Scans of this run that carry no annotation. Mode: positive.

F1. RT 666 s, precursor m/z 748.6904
<mz>748.6955 688.6664 228.1341 745.7097 246.1538 140.9349 371.2353 689.6647 184.1115 346.3216 633.5732 228.2532 343.3092 746.6440 218.2493 345.1904 470.4397 576.5151 216.9706 437.2906 426.9262 330.2199</mz>
<h>9999 3442 1698 1359 1171 1113 1019 1007 960 925 867 855 855 843 820 796 784 773 761 761 738 726</h>

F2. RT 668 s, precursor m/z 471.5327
<mz>471.5340 254.2577 177.0901 347.1854 186.1326 255.2256 469.5393 400.3878 287.3036 238.1217 337.1268 371.3235 316.9328 343.3026 91.0167 237.8211 387.4095 185.0637 225.1234 177.1219 183.1122 429.4793</mz>
<h>9999 2568 1582 1582 1307 1216 1216 1193 1169 1124 1124 1124 1101 1101 1078 1055 1009 986 940 895 871 780</h>

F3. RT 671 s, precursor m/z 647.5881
<mz>647.5904 211.1078 229.1182 286.2066 589.5660 322.2381 518.4548 287.2101 587.5499 462.3777 645.6342 304.2205 535.4473 475.4064 600.4539 181.2084 159.0192 360.3130 211.1425 277.2212 148.9624 379.3047</mz>
<h>9999 3076 2585 2176 1545 1461 1433 1377 1334 1265 1208 1166 1166 1039 1039 1011 997 955 941 913 885 885</h>

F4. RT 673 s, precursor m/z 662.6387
<mz>662.6396 420.3985 206.9390 550.4924 551.4600 288.9120 263.0266 659.6636 155.1023 144.1441 147.1166 308.2501 90.9989 163.0344 547.5214 87.0618 206.0884 380.7225 172.0720 200.8959 361.9293 525.3698</mz>
<h>9999 2802 2780 2639 1799 1705 1659 1565 1518 1472 1472 1449 1426 1426 1426 1401 1355 1355 1332 1332 1332 1332</h>

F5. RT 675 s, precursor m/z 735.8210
<mz>735.8220 239.1980 733.8099 257.2141 240.1998 731.8414 734.3094 732.8569 221.1789 733.1257 211.1903 147.0766 388.2883 264.3210 109.1488 207.2228 261.1947 438.3401 320.1314 193.1680 294.2621 573.3699</mz>
<h>9999 5175 2800 2059 1936 1848 1831 1795 1760 1514 1461 1321 1321 1302 1267 1267 1180 1180 1162 1144 1144 1144</h>

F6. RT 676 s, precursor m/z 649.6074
<mz>649.6061 647.5920 537.4589 213.1230 538.4590 589.5703 211.1103 365.2709 139.1066 286.2133 214.1219 207.1808 229.1189 304.2193 378.3650 425.3123 647.6814 535.4489 646.6833 475.4071 536.4473 282.9293</mz>
<h>9999 4292 2071 1645 1420 920 763 673 619 570 538 527 527 522 522 516 511 473 468 430 430 420</h>

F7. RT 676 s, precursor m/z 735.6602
<mz>735.6519 733.6332 239.1490 731.6916 184.1118 733.7126 282.8791 117.1177 401.1823 661.1290 513.4192 299.1739 452.3364 455.3859 618.3628 620.5004 594.5455 380.3320 203.1684 303.0064 303.2210 507.1588</mz>
<h>9999 3310 2539 2472 2406 2185 1611 1545 1501 1501 1479 1434 1434 1412 1412 1412 1368 1346 1324 1324 1324 1302</h>

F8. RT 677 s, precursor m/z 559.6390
<mz>559.6439 515.4542 489.5798 557.5816 292.3428 408.3458 135.0345 471.4428 140.0966 394.9510 391.1750 123.1563 455.1653 87.0639 213.1872 156.1146 164.0398 305.2704 312.9952 181.0963 411.9412 519.3826</mz>
<h>9999 3462 2790 2790 2685 2580 2510 2438 2333 2297 2226 2191 2191 2085 2014 1979 1979 1979 1979 1908 1908 1908</h>

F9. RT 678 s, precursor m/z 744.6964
<mz>744.6967 742.6782 740.6556 203.1709 345.2960 269.1528 342.2697 539.4539 291.2773 392.3639 101.1191 261.2226 342.9505 345.3329 348.8887 87.0613 487.4205 257.8756 513.4326 742.7640 82.0889 244.1907</mz>
<h>9999 3039 1413 1360 1343 1290 1219 1219 1201 1166 1131 1113 1113 1113 1113 1095 1078 1060 1042 1042 1025 1007</h>

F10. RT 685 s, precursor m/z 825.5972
<mz>825.6010 477.3194 661.4603 350.1573 155.0863 654.4899 823.5820 221.1460 291.7798 400.2514 217.0912 318.1849 120.9839 200.1184 437.1973 417.2263 158.9597 175.1359 334.1730 349.8933 400.8282 330.2467</mz>
<h>9999 2898 2319 2149 1715 1715 1715 1691 1666 1618 1594 1522 1498 1498 1449 1424 1377 1377 1377 1377 1377 1352</h>

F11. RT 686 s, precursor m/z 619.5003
<mz>619.4955 237.0523 617.4298 323.2440 424.9395 160.1561 538.4583 581.5877 616.7231 252.3196 367.1282 401.3072 134.0504 162.9457 206.9449 228.9652 284.3236 333.1372 387.1839 412.8429 433.4444 150.1408</mz>
<h>9999 1250 1232 1214 1161 1142 1107 1089 1071 1036 1018 1018 1000 1000 982 982 982 982 982 982 982 964</h>

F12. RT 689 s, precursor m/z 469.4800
<mz>236.1869 469.4802 287.2308 355.2610 397.3741 89.0802 172.1549 199.0033 234.0074 243.2292 288.2405 206.9592 146.9570 223.1426 353.3413 190.0835 186.1353 173.0272 263.1193 467.4683 297.2014 464.9529</mz>
<h>9999 8485 7792 7558 7441 6977 6742 6742 6513 6513 6513 6279 6161 6044 6044 5932 5346 4882 4882 4768 4650 4650</h>

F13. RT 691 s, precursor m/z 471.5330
<mz>471.5302 469.5741 191.0302 468.9976 302.2294 191.0000 91.0183 141.1871 174.1229 371.3249 136.1371 428.4485 243.9520 176.1355 353.3352 321.3790 242.9530 349.3289 206.9866 410.4912 414.3918 275.1401</mz>
<h>9999 2306 1221 1202 1163 1143 1124 1124 1105 1105 1066 1066 1027 1008 969 950 930 930 911 911 911 892</h>

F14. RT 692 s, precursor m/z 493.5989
<mz>381.4241 493.6010 269.2519 382.4308 200.9583 299.7595 435.4568 213.1041 242.9568 365.3201 148.0658 322.6848 155.1402 205.1343 316.3445 431.3590 150.1001 351.0591 438.4202 186.1619 186.9956 384.4340</mz>
<h>9999 8105 4877 2900 1653 1150 1150 1102 1053 1053 1037 1021 1005 891 891 891 875 875 875 794 794 794</h>

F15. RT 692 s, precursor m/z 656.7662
<mz>656.7682 544.5944 545.5952 225.1739 264.2386 432.4233 654.6833 265.2494 546.6075 135.0675 162.0861 187.1370 416.4302 177.1293 305.2614 485.5670 316.3269 176.1436 199.0799 300.2726 361.6848 223.0779</mz>
<h>9999 3332 2746 2478 2185 2095 2071 1982 1982 1711 1689 1689 1666 1554 1554 1532 1463 1418 1396 1396 1396 1351</h>

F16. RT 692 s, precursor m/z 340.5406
<mz>231.2405 303.0318 199.0827 218.9457 174.1753 233.2616 338.1890 170.9783 186.9739</mz>
<h>9999 9457 7704 7026 6620 6484 6215 6078 5541</h>

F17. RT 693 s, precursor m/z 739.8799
<mz>739.8816 308.2832 576.6772 575.6741 308.3249 244.2388 251.2009 735.7772 217.0160 682.7923 137.1202 736.8423 630.6562 737.7504 737.8060 109.9200 483.5463 177.1928 450.4793 737.8748 218.2548 223.2531</mz>
<h>9999 9320 7719 7621 5341 4804 4272 4174 3979 3979 3737 3689 3640 3640 3398 3300 3300 3154 3108 3108 3059 3059</h>

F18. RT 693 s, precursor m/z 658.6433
<mz>658.6445 656.6290 546.4959 545.4798 547.4979 544.4801 432.3248 549.4604 225.1216 434.3435 379.2725 549.5513 519.6837 109.1246 510.2234 165.0949 246.1434 284.3241 320.1799 415.3194 435.3457 515.1028</mz>
<h>9999 4682 1676 846 846 679 582 533 436 357 326 326 322 309 295 291 291 287 287 287 287 287</h>

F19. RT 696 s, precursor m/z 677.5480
<mz>677.5474 223.0196 675.7335 87.9239 616.6322 534.3068 538.6583 186.1559 196.8514 210.1131 521.5035 87.0611 280.1798 323.1315 177.1060 482.4869 265.3314 161.0546 287.1988 194.9315 233.2252 393.7224</mz>
<h>9999 1777 1590 1549 1509 1446 1426 1405 1405 1405 1405 1343 1343 1343 1322 1322 1301 1280 1280 1260 1260 1240</h>

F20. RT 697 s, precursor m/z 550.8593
<mz>550.8600 162.1226 257.2212 200.2018 493.4779 138.9691 374.3904 471.1963 327.3418 177.1912 426.4756 209.0121 311.2874 217.0210 547.6604 261.0620 413.1627 487.1469 221.2267 135.0616 159.0350 244.0461</mz>
<h>9999 1631 1631 1584 1584 1489 1466 1466 1442 1395 1395 1371 1277 1252 1252 1229 1229 1205 1135 1088 1088 1088</h>

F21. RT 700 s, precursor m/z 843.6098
<mz>843.6166 783.5907 339.1174 515.3197 761.6091 839.6774 203.1266 216.9269 259.9175 319.2119 508.9811 424.0812 785.4745 346.1564 92.0484 316.8471 465.3148 124.1046 87.0471 260.9569 559.5131 293.2189</mz>
<h>9999 5180 4267 3029 2671 2573 2507 2475 2280 2280 2280 2182 2149 2116 2085 2085 2052 2019 1987 1987 1954 1921</h>

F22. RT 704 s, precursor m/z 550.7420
<mz>550.7470 216.9706 467.5102 548.5573 167.1081 333.3506 158.9955 349.2677 213.0608 505.6110 273.9043 281.0473 371.2439 548.6024 265.0247 355.2676 226.9971 533.4496 425.2911 345.3147 117.1133 311.0015</mz>
<h>9999 3947 1631 1631 1584 1584 1512 1512 1489 1466 1395 1395 1371 1371 1348 1348 1324 1324 1300 1252 1229 1229</h>

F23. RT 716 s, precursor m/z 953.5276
<mz>563.2192 619.2804 675.3441 731.4079 732.4024 729.2813 415.1678 676.3519 620.2869 471.2322 564.2288 711.2958 677.3576 731.4756 117.0914 621.2806 205.1207 681.8038 623.5434 539.3375 731.2686 637.2886</mz>
<h>9999 8925 8305 5331 3903 3801 3139 3037 2995 2169 2169 2148 1921 1528 1488 1446 1405 1405 1384 1322 1219 1198</h>

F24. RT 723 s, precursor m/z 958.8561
<mz>958.8582 956.8472 307.2705 176.1019 406.2830 829.5667 97.0993 320.8089 230.1927 267.0795 829.2117 125.1239 299.0428 905.6991 203.1715 422.9597 565.3422 227.0035 626.0562 117.1171 145.1181 444.9237</mz>
<h>9999 2907 2055 1804 1704 1654 1629 1629 1578 1578 1578 1554 1528 1528 1504 1504 1504 1478 1478 1454 1454 1454</h>

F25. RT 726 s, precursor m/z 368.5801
<mz>119.1367 213.2240 109.9627 111.1229 145.1610 287.2462 159.0362 280.2033 255.2828 270.3011 324.9801 149.1964 217.1146 163.0631 202.9201 209.2047 322.2463 279.1758 250.2222 365.2065</mz>
<h>9999 8310 7885 7465 7182 7040 6762 6620 6479 6337 6337 6054 5493 5209 5209 5209 5068 4648 4365 3942</h>

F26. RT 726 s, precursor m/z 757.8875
<mz>757.8850 217.0106 80.9857 189.0495 155.8951 754.8248 151.1358 203.2545 643.2101 296.0916 645.7118 341.3501 631.8044 694.3358 438.9742 521.0421 151.0747 342.8638 493.3762 171.0366 293.0273 543.7081</mz>
<h>9999 1843 1142 1142 1109 1109 1077 1060 1060 1044 1044 979 962 962 946 946 929 929 929 914 914 914</h>

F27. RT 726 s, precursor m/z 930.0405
<mz>930.0329 175.2080 229.2379 186.2036 206.2245 481.1838 259.2756 928.2297 257.0649 543.4902 203.2091 200.2074 782.9158 887.3112 273.3037 293.3336 323.2822 519.3008 741.0107 227.0549 295.3120 427.3341</mz>
<h>9999 2964 2049 2023 2023 1966 1855 1800 1745 1745 1689 1662 1662 1662 1634 1634 1634 1634 1634 1606 1606 1551</h>

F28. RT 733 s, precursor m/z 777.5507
<mz>777.5526 775.5330 226.9527 775.6096 234.1795 277.1460 319.2029 242.8458 774.8269 228.8833 323.0573 107.9663 218.9165 572.5062 258.9492 341.2275 184.8963 260.9042 559.0966 741.5002 269.0290 415.0683</mz>
<h>9999 5742 2273 2057 2009 1770 1722 1698 1698 1650 1578 1507 1459 1459 1411 1388 1363 1363 1363 1363 1339 1339</h>

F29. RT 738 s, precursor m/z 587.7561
<mz>587.7525 159.0194 227.0397 585.6615 124.1366 91.0113 157.0410 443.4843 292.1370 525.4778 407.6652 369.2167 217.0008 358.2773 246.1930 477.4861 242.9252 385.2413 81.0966 119.0116 223.0579 82.9748</mz>
<h>9999 2060 1666 1451 1398 1362 1255 1255 1219 1200 1183 1129 1111 1093 1057 1057 1039 1039 1022 1003 1003 986</h>

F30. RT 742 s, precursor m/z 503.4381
<mz>503.4367 457.4211 501.4855 279.1451 189.0643 438.4261 259.2054 401.3738 208.1162 501.5695 185.0373 140.1163 337.0637 216.9911 457.5338 327.2840 463.3286 168.1259 200.9287 439.4841 350.3024 399.3607</mz>
<h>9999 2157 1522 1438 1311 1311 1268 1268 1247 1247 1205 1184 1184 1163 1163 1141 1120 1078 1036 1015 994 994</h>

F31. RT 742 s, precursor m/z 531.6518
<mz>531.6464 529.5922 219.1741 464.0035 259.1830 264.9311 91.0043 364.1526 528.5999 257.1928 345.2784 123.9519 361.1351 529.9812 123.0108 529.5236 159.0166 486.4834 307.2011 381.9266 496.2849 529.6472</mz>
<h>9999 2678 1848 1588 1470 1470 1398 1398 1398 1374 1327 1304 1304 1279 1232 1232 1208 1208 1185 1161 1161 1161</h>

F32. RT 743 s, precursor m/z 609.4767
<mz>609.4782 184.9555 588.9554 118.9838 517.7322 527.5259 371.2640 607.6390 324.3239 369.9417 311.3391 355.1128 255.0142 273.0557 300.3465 170.0865 264.9568 282.3544 327.3777 437.2284 208.9110 301.2464</mz>
<h>9999 1578 1345 1306 1306 1286 1267 1247 1189 1130 1111 1111 1092 1072 1072 1053 1053 1053 1053 1053 1033 1033</h>

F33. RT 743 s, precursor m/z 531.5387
<mz>531.5418 162.9122 170.1954 273.9334 213.1300 350.7542 413.3421 151.1219 295.0336 471.1971 157.0090 347.3595 369.3110 273.0951 364.2816 462.5078 529.8754 471.2791 185.0042 203.1642 415.3203 226.9769</mz>
<h>9999 1523 1484 1328 1230 1230 1152 1133 1094 1074 1055 1035 1035 1016 1016 1016 1016 976 937 937 918 898</h>

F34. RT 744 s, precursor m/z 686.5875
<mz>216.9676 686.5804 239.0971 684.6155 82.9628 279.8147 334.0941 117.1130 162.0907 278.8311 266.2747 352.8761 683.9810 401.2932 210.9338 368.1212 372.2868 163.0337 217.1272 224.9119 229.9789 543.4122</mz>
<h>9999 7722 6389 4683 4619 4554 4428 4367 4177 4177 4112 4051 3922 3861 3796 3796 3671 3606 3606 3606 3606 3606</h>

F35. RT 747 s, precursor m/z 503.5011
<mz>503.4991 411.4471 458.4832 455.1594 501.5949 121.0423 277.2719 124.1396 457.4780 389.3014 186.9143 212.1824 265.2901 333.2713 213.1073 153.8702 178.2029 299.2782 302.2816 373.3217 163.0699 191.1129</mz>
<h>9999 2710 1894 1609 1568 1487 1466 1446 1446 1426 1405 1385 1323 1283 1262 1222 1202 1161 1141 1141 1080 1080</h>

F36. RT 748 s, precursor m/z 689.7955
<mz>689.7971 577.6262 686.7471 465.4543 533.6079 305.1229 578.6296 343.2947 643.7112 313.0014 552.4508 242.9565 336.2835 359.0922 357.1206 135.1763 687.7245 282.1867 687.8693 269.7387 285.0866 217.0209</mz>
<h>9999 1904 1376 1167 1044 970 958 909 897 835 835 823 798 786 774 762 762 749 737 725 725 712</h>

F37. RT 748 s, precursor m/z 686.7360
<mz>686.7333 577.6198 239.1570 227.0489 353.2759 87.0842 303.2642 513.5499 163.0648 577.7119 254.9965 217.0159 221.1437 279.9567 411.3745 439.0205 483.2278 152.9983 175.1110 191.0552 391.4227 369.1117</mz>
<h>9999 9785 7964 4812 4598 4062 4062 3636 3529 3529 3368 3315 3315 3315 3263 3263 3156 3102 3102 3102 3102 3049</h>

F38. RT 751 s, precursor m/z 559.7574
<mz>559.7561 227.0516 557.6816 215.0004 217.0181 442.3457 223.9782 264.1150 374.9858 203.2106 377.2918 145.1597 229.0202 242.7698 287.2080 383.4574 310.9741 380.0853 214.9741 217.0635 379.1982 390.1833</mz>
<h>9999 3112 2883 2117 2117 1785 1761 1709 1683 1658 1530 1504 1504 1480 1480 1480 1454 1428 1403 1403 1403 1403</h>

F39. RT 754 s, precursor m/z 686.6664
<mz>686.6608 241.1483 239.1274 216.9949 227.0342 197.1393 683.6523 371.9386 425.3993 295.2187 115.1169 427.4039 188.0840 405.1563 240.1422 231.1708 229.2161 297.2273 330.9495 426.9930 90.9935 278.9995</mz>
<h>9999 7905 6654 5332 5221 3751 2979 2868 2684 2573 2537 2537 2464 2464 2427 2353 2316 2316 2242 2242 2207 2207</h>

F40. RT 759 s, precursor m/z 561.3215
<mz>559.5134 561.3243 559.3716 162.9976 515.3213 301.2137 358.1570 179.0494 217.0835 297.9211 516.3224 530.8480 243.0981 163.0316 281.2893 515.4262 279.9773 392.1485 121.0724 186.9902 90.9786 553.1017</mz>
<h>9999 6747 3586 2827 1853 1828 1662 1615 1615 1615 1567 1567 1544 1472 1472 1449 1401 1401 1378 1378 1354 1306</h>

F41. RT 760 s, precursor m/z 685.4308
<mz>685.4293 216.9209 239.0527 123.9458 208.8911 232.8987 261.1269 465.2443 195.0626 242.2865 626.5237 165.9276 167.0797 296.7794 337.9426 344.0544 184.8932 263.2255 561.3929 169.0459 177.1154 683.4266</mz>
<h>9999 2472 2296 1920 1854 1744 1589 1589 1523 1523 1501 1434 1390 1368 1346 1346 1324 1324 1324 1302 1302 1302</h>

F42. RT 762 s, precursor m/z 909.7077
<mz>909.7050 649.0136 408.0565 133.0823 334.2004 193.1149 907.7090 579.5009 249.1136 448.0039 797.6066 239.0887 268.9554 252.1725 255.1771 487.0136 393.1845 659.5439 368.8892 216.9270 249.0289 263.0129</mz>
<h>9999 2124 2074 1777 1704 1654 1629 1605 1581 1581 1555 1531 1531 1506 1506 1482 1456 1456 1432 1407 1383 1383</h>

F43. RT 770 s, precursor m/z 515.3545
<mz>515.3486 256.2642 166.0974 197.0750 292.1657 124.0881 284.2622 90.9771 124.1146 191.0659 135.0029 294.9414 118.9737 455.2337 162.9993 218.9335 449.0372 470.3243 353.1678 496.4709 311.1278 513.4079</mz>
<h>9999 1831 1642 1537 1494 1432 1348 1305 1284 1284 1263 1242 1221 1221 1200 1179 1158 1158 1116 1116 1095 1095</h>

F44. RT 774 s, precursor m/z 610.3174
<mz>355.1481 299.1261 356.1496 239.1483 285.0745 149.0804 221.1323 357.1435 300.1270 401.0695 147.0981 281.1117 415.1281 240.1468 167.0894 282.1097 287.0724 402.0651 269.0616 371.1758 169.0758 403.0563</mz>
<h>9999 5278 5161 4399 4143 3823 3581 2717 2671 2595 2307 1897 1881 1775 1730 1639 1593 1503 1305 1274 1214 1214</h>

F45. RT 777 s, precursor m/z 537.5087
<mz>537.5079 381.8963 282.3381 310.3844 109.0908 489.9138 408.8771 148.9671 369.2918 108.9061 260.0958 199.0980 227.0072 283.3400 82.9666 125.1131 248.8099 370.2868 471.9045 315.0884 497.1259 181.9951</mz>
<h>9999 980 960 930 830 820 800 710 700 680 670 650 630 630 620 610 610 610 610 600 600 590</h>

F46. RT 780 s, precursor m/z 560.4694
<mz>206.9001 427.9508 542.2415 162.9967 512.4990 557.4955 83.0485 243.8931 353.0593 515.3151 247.2074 558.9631 399.3591 222.8687 516.3281 537.6363 101.0335 184.8875 386.1738 444.1849 557.4180 558.7423</mz>
<h>9999 9999 9562 8982 8697 8550 8407 8407 8407 8407 7970 7970 7680 7247 6957 6957 6520 6520 6520 6378 6378 6378</h>

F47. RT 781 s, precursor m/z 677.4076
<mz>537.3909 677.4070 538.4001 539.3972 608.4284 162.9993 540.4260 196.8629 292.0195 554.8444 558.9678 226.9564 207.1604 227.1955 584.1493 223.9205 166.0897 170.9772 216.9203 527.4114 675.4521 411.1720</mz>
<h>9999 9164 8593 2004 1981 1886 1671 1647 1599 1527 1504 1409 1384 1384 1384 1360 1337 1337 1337 1312 1312 1241</h>

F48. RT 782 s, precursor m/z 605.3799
<mz>537.3932 538.3998 603.4128 539.3944 333.2680 537.5108 602.5385 470.8627 70.9942 537.4797 315.0915 371.1769 229.9964 330.2086 552.0706 540.3900 421.1472 134.8520 603.3342 329.2127 348.7283 538.4908</mz>
<h>9999 4438 2444 1226 656 656 630 510 484 475 466 466 449 449 449 440 432 414 406 388 388 388</h>

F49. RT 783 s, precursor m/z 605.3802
<mz>537.3912 538.3983 539.3957 603.4050 602.5330 540.4008 301.1591 591.4012 143.0165 605.3722 536.8842 481.4023 123.1176 546.9861 505.9755 229.2010 602.4794 538.1792 557.2620 494.6774 560.2928 165.0483</mz>
<h>9999 3064 1881 1777 811 785 716 673 578 578 543 535 526 526 500 475 475 457 457 440 440 431</h>

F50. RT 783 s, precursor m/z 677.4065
<mz>537.3937 677.4028 539.3915 538.3961 663.4510 631.4121 537.4601 117.0945 562.3510 675.5432 191.0984 321.1789 669.6095 535.3561 608.3928 527.4926 591.4833 539.5137 607.3979 221.1445 160.9800 675.5019</mz>
<h>9999 6991 4475 3520 2298 1980 1687 1540 1467 1467 1418 1418 1345 1321 1321 1296 1296 1198 1174 1149 1125 1125</h>

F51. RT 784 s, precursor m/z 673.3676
<mz>537.3911 538.3977 539.3904 669.9261 537.4695 144.0811 350.2293 474.5271 113.1108 351.0966 437.2733 363.2154 475.2245 513.2812 492.2443 671.5811 605.4985 162.0891 538.4975 386.9742 125.0996 139.9404</mz>
<h>9999 4687 1374 1012 937 850 750 750 737 737 737 712 687 687 662 662 650 637 637 625 612 612</h>

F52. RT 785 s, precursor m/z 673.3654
<mz>537.3906 538.3976 539.3932 537.4874 159.0638 221.1384 239.2397 162.9988 372.2379 222.9928 670.4788 277.1609 422.0404 669.4189 618.3915 538.4688 368.3477 537.2801 669.4755 670.4427 640.3936 669.9178</mz>
<h>9999 3249 1244 939 926 799 762 749 723 710 685 660 647 647 609 596 571 571 546 546 533 533</h>

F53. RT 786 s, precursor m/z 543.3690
<mz>540.3938 541.3992 540.5297 539.3986 311.3039 372.2265 505.0145 371.1457 541.4675 329.1110 87.0462 189.1660 460.7713 506.0246 127.1108 533.8116 541.3457 541.5276 217.9898 359.1353 537.3954 342.9610</mz>
<h>9999 2544 2272 1472 928 928 864 816 816 800 752 736 736 736 688 688 688 656 640 640 640 624</h>

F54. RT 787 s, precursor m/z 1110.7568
<mz>537.3927 595.3481 538.3965 539.3968 597.3461 596.3578 535.9172 598.3412 537.2387 537.4702 597.4009 497.1341 538.4747 291.0616 539.4648 529.0687 553.3613 973.6052 590.9273 540.3883 1054.7397 348.8318</mz>
<h>9999 3008 1998 1632 1410 1221 954 899 854 755 655 633 588 555 533 511 511 511 500 477 477 466</h>

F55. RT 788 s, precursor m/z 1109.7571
<mz>537.3958 538.4001 595.3524 596.3568 539.4027 597.3578 598.3600 597.5871 544.3592 309.8843 595.0241 703.5853 398.8390 907.0112 495.0545 101.0955 504.9622 356.6805 537.4890 536.0383 422.8912 531.5329</mz>
<h>9999 3852 2328 1492 1016 857 815 698 688 635 582 582 561 539 529 508 508 497 487 476 466 455</h>

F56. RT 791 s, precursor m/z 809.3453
<mz>226.9504 537.3959 184.0739 158.9652 538.4020 227.9520 90.9812 539.4015 294.9409 165.0569 182.8961 412.8480 507.1506 216.9270 297.0847 300.1578 478.7395 487.8247 537.5046 747.4944 807.4504 87.0449</mz>
<h>9999 7968 6894 3520 3003 2380 1987 1987 1946 1428 1387 1366 1366 1305 1242 1242 1242 1242 1242 1242 1242 1200</h>

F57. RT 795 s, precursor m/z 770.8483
<mz>226.9512 362.9248 430.9072 227.9536 232.9085 537.3992 558.0598 352.8924 460.7969 412.8535 171.1172 90.9768 157.1268 294.9488 385.2749 295.9417 354.8900 216.9182 362.0153 433.9125 182.0170 207.9933</mz>
<h>9999 4326 2739 1706 1153 1138 1048 973 973 943 928 898 898 868 853 823 823 808 808 793 778 778</h>

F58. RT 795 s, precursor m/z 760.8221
<mz>184.0740 247.1173 226.9533 537.3823 248.1125 352.8924 126.0172 189.9103 323.3091 422.8817 660.8369 176.0645 185.0708 283.8895 175.1267 186.0783 288.8276 90.9787 423.7860 444.8586 678.7967 117.0880</mz>
<h>9999 4008 3652 1703 1640 1455 1192 1177 1161 1161 1130 1099 1068 1053 1006 1006 975 929 929 913 913 898</h>

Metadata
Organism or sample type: Mus musculus
MS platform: maXis
Genotype: germ free
Method: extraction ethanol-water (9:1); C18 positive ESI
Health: healthy
Sex: female
Extract: ethanol-water (9:1)
Project: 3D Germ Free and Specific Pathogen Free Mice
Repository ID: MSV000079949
